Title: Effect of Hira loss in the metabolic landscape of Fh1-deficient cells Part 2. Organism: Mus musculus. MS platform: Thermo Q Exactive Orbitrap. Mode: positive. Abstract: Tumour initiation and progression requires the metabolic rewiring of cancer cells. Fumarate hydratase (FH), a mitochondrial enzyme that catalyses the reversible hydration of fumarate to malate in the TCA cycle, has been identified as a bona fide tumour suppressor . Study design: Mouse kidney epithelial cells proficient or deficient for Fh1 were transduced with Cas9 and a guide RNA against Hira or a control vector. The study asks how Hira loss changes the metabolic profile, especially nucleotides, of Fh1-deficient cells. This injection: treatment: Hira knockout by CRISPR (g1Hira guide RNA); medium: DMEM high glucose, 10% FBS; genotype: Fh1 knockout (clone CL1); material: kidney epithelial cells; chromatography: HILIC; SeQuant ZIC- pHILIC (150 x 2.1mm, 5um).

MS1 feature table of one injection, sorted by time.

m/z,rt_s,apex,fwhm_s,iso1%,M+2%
778.282,655,2.9e5,9,-,-
158.154,655,2.3e5,11,-,-
822.312,655,2.0e5,7,-,-
198.052,656,1.5e6,10,-,-
212.106,656,7.5e5,5,-,-
889.320,656,6.8e5,11,-,-
148.052,656,4.5e5,11,-,-
778.096,656,4.2e5,16,-,-
307.946,656,4.0e5,7,-,-
276.195,656,3.8e5,39,-,-
148.049,656,3.4e5,12,-,-
419.188,656,3.0e5,5,-,-
346.031,656,2.3e5,20,-,-
347.170,656,2.2e5,14,-,-
277.103,656,1.8e5,7,-,-
242.059,656,1.7e5,7,-,-
403.232,657,1.0e6,106,-,-
637.156,657,6.9e5,25,31,-
830.231,657,6.3e5,17,-,-
431.119,657,4.1e5,6,-,-
130.055,657,4.1e5,7,-,-
305.252,657,3.2e5,12,-,-
238.045,657,3.2e5,9,-,-
346.047,657,2.7e5,12,-,-
157.097,657,2.4e5,5,-,-
313.175,657,2.3e5,39,-,-
738.202,657,2.2e5,5,-,-
99.055,657,2.2e5,11,-,-
173.021,657,2.1e5,6,-,-
130.065,657,1.7e5,6,-,-
359.148,659,1.2e6,11,-,-
149.057,659,7.8e5,12,-,-
131.034,659,6.0e5,10,-,-
175.071,659,4.4e5,10,-,-
329.193,659,3.9e5,11,-,-
297.108,659,2.1e5,6,-,-
200.173,659,2.0e5,19,-,-
536.165,659,1.8e5,12,-,-
172.080,660,4.2e5,12,-,-
767.106,660,3.6e5,11,-,-
130.057,660,1.9e5,7,-,-
148.109,661,4.4e5,7,-,-
545.129,661,3.1e5,9,-,-
383.217,661,2.8e5,19,-,-
131.047,661,2.7e5,11,-,-
391.182,661,2.7e5,15,-,-
164.092,661,2.6e5,6,-,-
189.087,661,2.6e5,11,-,-
301.187,661,2.5e5,6,-,-
490.177,662,1.2e6,7,13,-
246.079,662,8.6e5,12,-,-
830.696,662,5.0e5,6,-,-
100.076,662,3.0e5,17,-,-
829.693,662,2.5e5,6,-,-
380.130,662,1.6e5,5,-,-
233.077,664,1.4e6,10,-,-
98.984,664,8.6e5,37,-,-
88.076,664,6.3e5,20,-,-
309.129,664,5.5e5,9,-,-
246.156,664,5.1e5,9,-,-
276.166,664,4.5e5,7,-,-
391.193,664,3.3e5,9,-,-
541.160,664,3.0e5,10,-,-
217.107,664,2.8e5,7,-,-
248.032,664,2.4e5,11,-,-
250.111,664,2.1e5,6,-,-
130.086,664,2.1e5,10,-,-
513.139,665,1.1e6,10,-,-
365.105,665,7.4e5,7,-,-
399.129,665,7.1e5,10,-,-
767.257,665,5.8e5,6,-,-
798.240,665,3.7e5,6,-,-
304.114,665,3.4e5,9,-,-
113.071,665,2.8e5,9,-,-
650.206,665,2.8e5,9,-,-
889.464,666,5.6e5,5,-,-
831.532,666,5.4e5,11,-,-
104.107,666,3.7e5,6,-,-
166.086,666,2.7e5,10,-,-
247.048,666,2.5e5,5,-,-
263.087,667,1.3e6,7,-,-
767.337,667,8.2e5,4,-,-
889.393,667,6.1e5,6,-,-
248.160,667,4.5e5,11,-,-
306.130,667,3.7e5,7,-,-
367.163,671,9.5e5,17,-,-
830.103,671,9.0e5,10,-,-
166.026,671,6.8e5,16,-,-
71.072,672,2.9e5,14,-,-
91.988,672,2.0e5,20,-,-
156.042,673,1.0e6,12,-,-
389.121,673,9.1e5,16,-,-
104.107,673,8.7e5,7,-,-
733.270,673,5.4e5,6,-,-
339.108,675,1.4e6,20,-,-
377.150,675,9.2e5,22,-,-
86.096,675,7.1e5,11,-,-
391.284,675,2.8e5,7,-,-
560.217,675,2.6e5,11,-,-
367.121,676,1.0e6,14,-,-
768.122,676,7.7e5,14,-,-
388.254,676,5.3e5,11,-,-
86.095,676,5.2e5,9,-,-
91.784,676,4.2e5,14,-,-
354.179,676,1.7e5,22,-,-
81.045,676,1.6e5,11,-,-
102.091,677,9.7e5,16,-,-
162.076,677,8.1e5,10,-,-
674.223,677,3.9e5,17,-,-
264.047,677,2.4e5,16,-,-
830.780,678,1.2e6,9,-,-
767.567,678,4.8e5,24,-,-
293.098,678,3.7e5,6,-,-
425.044,680,9.1e5,14,-,-
767.336,680,7.1e5,10,-,-
345.105,680,4.1e5,9,-,-
88.112,680,3.0e5,26,-,-
76.039,680,1.3e5,6,-,-
90.091,681,3.6e5,54,-,-
767.181,682,9.9e5,10,-,-
242.077,682,9.7e5,7,-,-
145.049,683,5.2e5,14,-,-
650.206,683,5.0e5,12,-,-
127.039,683,3.1e5,9,-,-
163.060,685,1.3e6,19,-,-
456.201,685,1.0e6,11,24,-
548.172,685,7.9e5,13,27,-
400.244,685,5.0e5,29,-,-
383.218,685,3.0e5,14,-,-
696.204,685,2.6e5,11,-,-
381.079,685,2.1e5,10,-,-
446.186,686,2.8e5,7,-,-
97.028,686,2.1e5,10,-,-
513.139,687,7.6e5,19,-,-
707.221,687,5.4e5,10,28,-
576.193,687,4.6e5,9,-,-
212.084,687,4.5e5,10,-,-
219.097,687,4.1e5,9,-,-
247.048,687,2.5e5,9,-,-
473.139,687,1.7e5,15,-,-
311.090,687,1.6e5,14,-,-
831.446,688,1.1e6,16,-,-
285.119,688,4.3e5,14,-,-
204.087,688,3.9e5,14,-,-
249.108,688,3.3e5,13,-,-
417.143,688,3.2e5,13,-,-
856.450,688,3.0e5,13,-,-
101.060,688,2.7e5,377,-,-
384.115,690,1.4e6,10,-,-
582.210,690,9.8e5,9,28,-
146.165,690,7.9e5,13,-,-
212.105,690,4.9e5,15,-,-
770.927,690,3.8e5,22,-,-
866.602,690,3.4e5,8,-,-
283.122,690,2.2e5,16,-,-
564.358,690,1.8e5,10,-,-
222.029,690,1.7e5,10,-,-
207.059,690,1.6e5,10,-,-
610.231,691,8.8e5,11,24,-
423.183,691,5.2e5,39,-,-
166.086,691,2.5e5,9,-,-
99.055,691,1.7e5,20,-,-
132.077,692,1.2e6,15,-,-
298.096,692,6.4e5,24,-,-
250.093,692,5.4e5,20,-,-
856.619,692,3.7e5,5,-,-
344.228,692,2.2e5,36,-,-
82.053,692,2.2e5,10,-,-
831.531,693,6.2e5,10,-,-
195.088,693,3.7e5,47,-,-
829.445,693,1.9e5,7,-,-
825.020,693,1.7e5,8,-,-
162.076,693,1.6e5,10,-,-
399.171,693,1.6e5,13,-,-
88.076,695,7.7e5,51,-,-
104.115,695,5.0e5,12,-,-
141.113,695,4.0e5,52,-,-
95.060,695,2.8e5,15,-,-
111.055,695,1.8e5,17,-,-
163.053,695,1.6e5,14,-,-
348.070,696,1.2e6,20,-,-
146.027,696,1.1e6,10,-,-
104.103,696,9.5e5,14,-,-
140.011,696,7.3e5,17,-,-
74.096,696,5.4e5,47,-,-
271.103,696,4.5e5,15,-,-
378.069,696,4.4e5,10,-,-
282.118,696,3.7e5,10,-,-
246.079,696,3.2e5,18,-,-
888.786,696,3.0e5,10,-,-
667.342,696,2.7e5,8,-,-
288.253,696,2.7e5,18,-,-
151.096,696,2.5e5,25,-,-
830.612,696,2.2e5,14,-,-
158.154,696,1.9e5,16,-,-
288.225,696,1.9e5,12,-,-
205.082,697,1.3e6,20,-,-
767.258,697,8.1e5,14,-,-
414.163,697,3.4e5,7,-,-
359.007,697,2.9e5,10,-,-
81.045,697,2.4e5,36,-,-
489.114,698,1.4e6,10,15,-
357.008,698,4.1e5,10,-,-
790.649,698,3.3e5,11,-,-
195.003,698,2.9e5,12,-,-
889.455,698,2.1e5,20,-,-
131.107,698,2.1e5,368,-,-
536.165,698,1.9e5,17,-,-
401.195,698,1.7e5,9,-,-
355.011,700,7.6e5,10,-,-
105.104,700,7.4e5,17,-,-
830.694,700,6.4e5,7,-,-
315.080,700,4.7e5,7,-,-
856.535,700,4.0e5,7,-,-
224.186,700,3.3e5,377,-,-
160.097,700,2.5e5,32,-,-
183.078,700,2.2e5,16,-,-
442.185,701,1.3e6,9,-,-
767.489,701,6.1e5,12,-,-
746.469,701,5.9e5,5,-,-
889.120,701,3.9e5,14,-,-
531.136,701,3.4e5,16,-,-
790.879,701,2.1e5,19,-,-
172.097,701,1.7e5,6,-,-
212.063,701,1.6e5,20,-,-
212.112,701,1.4e5,19,-,-
767.336,702,8.2e5,7,-,-
270.148,702,3.6e5,40,-,-
303.177,702,3.1e5,7,-,-
856.702,702,2.8e5,19,-,-
851.352,702,2.7e5,10,-,-
146.165,703,7.6e5,7,-,-
184.004,703,5.0e5,6,-,-
771.006,703,4.3e5,4,-,-
161.128,703,4.1e5,11,-,-
174.992,703,3.3e5,46,-,-
100.076,703,2.9e5,22,-,-
541.161,703,2.5e5,4,-,-
349.117,705,1.0e6,47,20,-
484.207,705,8.7e5,6,-,-
110.071,705,6.8e5,10,-,-
275.171,705,6.5e5,6,-,-
250.051,705,6.2e5,6,-,-
325.043,705,5.4e5,10,-,-
184.046,705,5.4e5,20,-,-
479.130,705,4.4e5,7,-,-
157.170,705,3.3e5,45,-,-
456.185,705,3.2e5,5,-,-
829.774,705,2.9e5,20,-,-
856.452,705,2.8e5,14,-,-
306.075,705,2.7e5,12,-,-
105.074,705,2.6e5,25,-,-
260.053,706,1.1e6,6,-,-
767.105,706,9.8e5,7,-,-
244.079,706,6.9e5,7,-,-
212.105,706,5.3e5,15,-,-
560.079,706,2.7e5,9,-,-
289.162,706,2.6e5,7,-,-
829.864,706,2.5e5,16,-,-
232.093,706,2.4e5,5,-,-
302.063,706,2.2e5,16,-,-
111.066,706,1.9e5,25,-,-
284.053,706,1.7e5,12,-,-
142.086,706,1.6e5,30,-,-
559.158,707,6.8e5,19,-,-
507.152,707,5.8e5,7,-,-
814.056,707,5.8e5,19,-,-
184.143,707,4.6e5,11,-,-
191.066,707,4.1e5,10,-,-
689.123,707,3.0e5,20,-,-
895.360,707,2.9e5,12,-,-
770.849,707,2.5e5,10,-,-
191.111,707,2.0e5,30,-,-
97.040,707,1.8e5,55,-,-
251.069,708,1.4e6,14,-,-
98.984,708,9.9e5,10,-,-
179.049,708,6.7e5,10,-,-
106.050,708,4.2e5,11,-,-
315.059,708,4.0e5,7,-,-
233.059,708,3.3e5,11,-,-
184.053,708,2.0e5,10,-,-
77.022,708,1.7e5,5,-,-
76.021,708,1.7e5,7,-,-
120.065,710,1.1e6,26,-,-
767.411,710,8.1e5,7,-,-
187.071,710,7.1e5,7,-,-
814.146,710,5.8e5,20,-,-
689.047,710,5.6e5,12,-,-
519.127,710,4.4e5,12,-,-
827.275,710,3.6e5,11,-,-
171.076,710,3.5e5,27,-,-
767.642,710,2.3e5,9,-,-
84.044,710,2.2e5,5,-,-
184.092,710,2.2e5,10,-,-
404.187,710,2.0e5,26,-,-
84.043,710,2.0e5,6,-,-
212.179,710,1.9e5,27,-,-
829.448,710,1.6e5,11,-,-
235.092,711,8.1e5,15,-,-
423.078,711,6.4e5,9,-,-
86.060,711,6.2e5,40,-,-
184.099,711,5.1e5,10,-,-
813.965,711,3.6e5,25,-,-
247.048,711,2.6e5,11,-,-
779.338,711,2.1e5,7,-,-
767.028,712,6.3e5,10,-,-
126.055,712,2.3e5,9,-,-
196.080,712,2.3e5,19,-,-
259.113,712,2.1e5,9,-,-
195.123,712,1.9e5,371,-,-
101.071,712,1.8e5,40,-,-
819.124,713,9.0e5,11,30,-
144.065,713,8.7e5,9,-,-
422.036,713,7.0e5,14,-,-
405.009,713,5.4e5,11,-,-
746.384,713,5.3e5,15,-,-
213.094,713,5.2e5,44,-,-
395.109,713,4.4e5,11,-,-
168.065,713,4.0e5,11,-,-
383.217,713,2.9e5,19,-,-
187.079,713,2.6e5,9,-,-
791.154,713,1.5e5,14,-,-
415.174,715,4.5e5,7,-,-
215.094,715,3.2e5,37,-,-
208.162,715,1.9e5,44,-,-
279.686,715,1.9e5,17,-,-
630.070,716,1.0e6,16,19,-
829.693,716,2.5e5,9,-,-
313.175,716,2.4e5,26,-,-
347.169,716,2.2e5,25,-,-
790.727,716,2.2e5,11,-,-
234.025,716,2.0e5,14,-,-
828.271,716,1.8e5,9,-,-
688.893,717,3.0e5,10,-,-
404.236,717,2.4e5,19,-,-
212.124,717,2.3e5,7,-,-
767.105,718,8.4e5,9,-,-
830.695,718,5.3e5,9,-,-
895.759,718,2.3e5,10,-,-
235.154,718,1.9e5,20,-,-
164.067,718,1.7e5,24,-,-
396.164,718,1.7e5,11,-,-
292.103,718,1.7e5,14,-,-
253.180,718,1.3e5,62,-,-
324.059,720,6.5e5,12,-,-
204.134,720,3.8e5,9,-,-
790.570,720,3.7e5,9,-,-
212.062,720,2.7e5,21,-,-
257.149,720,2.6e5,25,-,-
112.051,720,2.4e5,15,-,-
274.092,720,2.4e5,15,-,-
212.078,720,2.3e5,29,-,-
158.154,720,2.1e5,355,-,-
89.071,720,1.6e5,22,-,-
104.137,720,1.5e5,7,-,-
615.154,721,9.7e5,12,25,-
262.103,721,9.6e5,13,-,-
212.106,721,6.1e5,9,-,-
831.615,721,5.4e5,12,-,-
823.760,721,3.5e5,13,-,-
746.216,721,2.7e5,10,101,-
235.080,721,1.7e5,6,-,-
827.362,721,1.3e5,6,-,-
193.134,721,1.3e5,221,-,-
139.018,721,1.3e5,15,-,-
232.140,722,1.2e6,6,-,-
315.158,722,9.8e5,11,-,-
144.048,722,4.7e5,9,-,-
104.096,722,3.5e5,19,-,-
814.419,722,3.4e5,9,-,-
382.200,722,2.7e5,7,-,-
746.302,722,2.1e5,15,-,-
268.103,722,2.1e5,20,-,-
712.526,722,1.8e5,11,-,-
832.863,722,1.7e5,10,-,-
709.934,722,1.6e5,15,-,-
100.112,722,1.6e5,17,-,-
767.182,723,1.4e6,22,-,-
122.071,723,8.6e5,9,-,-
330.073,723,6.4e5,7,-,-
766.950,723,5.8e5,9,-,-
710.076,723,2.9e5,12,-,-
450.018,723,2.7e5,8,-,-
123.040,723,2.3e5,17,-,-
157.097,723,2.1e5,30,-,-
813.188,723,1.9e5,8,-,-
116.107,723,1.3e5,23,-,-
639.124,725,7.5e5,4,-,-
131.118,725,4.5e5,10,-,-
814.239,725,2.2e5,9,-,-
830.611,725,1.6e5,10,-,-
142.026,726,5.2e5,9,-,-
349.054,726,4.6e5,14,-,-
168.065,726,4.1e5,6,-,-
357.055,726,2.8e5,10,-,-
231.026,726,2.6e5,10,-,-
895.459,726,2.2e5,12,-,-
233.042,726,1.7e5,11,-,-
144.982,727,1.2e6,39,-,-
144.065,727,6.2e5,9,-,-
